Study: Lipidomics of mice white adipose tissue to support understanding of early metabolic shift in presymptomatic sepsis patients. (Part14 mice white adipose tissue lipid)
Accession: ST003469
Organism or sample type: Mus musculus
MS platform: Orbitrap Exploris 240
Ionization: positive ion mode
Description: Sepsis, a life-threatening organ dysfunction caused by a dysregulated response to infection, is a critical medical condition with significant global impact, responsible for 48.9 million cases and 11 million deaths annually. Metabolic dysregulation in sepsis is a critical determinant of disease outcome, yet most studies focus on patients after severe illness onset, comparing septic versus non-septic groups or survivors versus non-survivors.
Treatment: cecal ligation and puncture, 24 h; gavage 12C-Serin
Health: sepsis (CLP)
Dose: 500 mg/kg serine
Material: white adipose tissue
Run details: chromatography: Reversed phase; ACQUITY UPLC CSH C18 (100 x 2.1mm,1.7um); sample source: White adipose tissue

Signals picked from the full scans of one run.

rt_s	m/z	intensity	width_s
787	526.431	4.0e5	11
787	1160.230	3.6e5	3
787	908.238	3.5e6	5
787	650.536	4.4e5	7
787	774.565	4.1e5	5
787	1163.291	4.0e5	4
787	781.578	3.7e5	3
787	371.241	3.7e5	4
787	1029.176	3.6e5	4
787	1176.292	3.6e5	4
787	972.207	3.3e5	5
787	892.211	3.2e5	3
788	686.573	1.2e6	5
788	1311.250	1.0e6	4
788	745.454	8.2e5	7
788	1105.172	5.5e5	3
788	820.601	5.2e5	5
788	1150.306	3.8e5	6
788	274.274	3.5e5	6
788	813.440	3.4e5	3
788	496.421	3.2e5	6
789	785.653	1.3e6	5
789	1059.256	1.2e6	4
789	1139.251	1.0e6	5
789	1194.314	9.0e5	5
789	1001.289	8.7e5	7
789	1120.222	8.0e5	4
789	786.602	6.3e5	3
789	799.585	6.3e5	4
789	550.556	5.6e5	3
789	832.610	5.6e5	3
789	482.405	5.1e5	11
789	1067.790	4.9e5	3
789	1204.050	4.9e5	3
789	661.490	4.8e5	3
789	512.415	4.6e5	8
789	510.524	4.2e5	3
789	236.167	3.4e5	3
789	304.300	2.9e5	18
789	440.358	2.8e5	14
789	666.603	2.9e6	3
789	834.256	2.7e6	3
789	611.569	2.3e6	3
789	677.466	2.3e6	5
789	998.290	1.9e6	20
789	263.237	1.8e6	4
789	1254.189	1.3e6	4
789	1269.975	1.0e6	3
789	776.572	9.2e5	3
789	924.271	8.8e5	6
789	654.548	8.7e5	4
789	1061.255	8.6e5	3
789	624.557	7.6e5	3
789	1223.327	7.3e5	3
789	1223.976	7.2e5	3
789	926.269	6.6e5	5
789	706.484	6.1e5	4
789	600.468	5.0e5	3
789	468.389	4.1e5	11
789	228.105	2.9e5	6
790	651.145	1.8e6	3
790	722.529	9.8e5	9
790	331.284	5.3e5	3
791	681.483	1.4e6	4
791	1086.321	1.4e6	3
792	268.978	3.9e6	4
792	1099.321	3.0e6	4
792	285.010	2.9e6	4
792	1057.285	2.6e6	3
792	268.331	1.9e6	5
792	1123.314	1.5e6	7
792	360.362	1.3e6	28
792	300.061	1.3e6	3
793	1234.018	4.1e6	5
793	1073.114	2.9e6	3
793	268.081	2.0e6	4
793	429.089	1.8e6	3
793	268.581	1.6e6	3
793	268.323	1.4e6	5
793	642.481	1.4e6	3
793	445.120	1.1e6	5
793	762.561	1.1e6	5
793	371.101	2.2e6	6
793	1026.281	2.0e6	3
793	801.590	1.9e6	4
793	227.449	1.4e6	6
793	308.026	1.4e6	3
793	794.583	1.3e6	6
793	750.555	1.3e6	7
793	805.590	1.2e6	6
793	812.471	1.1e6	5
794	1013.265	2.0e6	5
794	779.573	1.8e6	4
795	388.394	3.2e6	25
795	703.483	2.1e6	7
795	814.100	1.5e6	5
795	743.547	1.4e6	5
795	834.255	2.0e6	4
795	1000.289	1.8e6	19
795	625.237	1.5e6	5
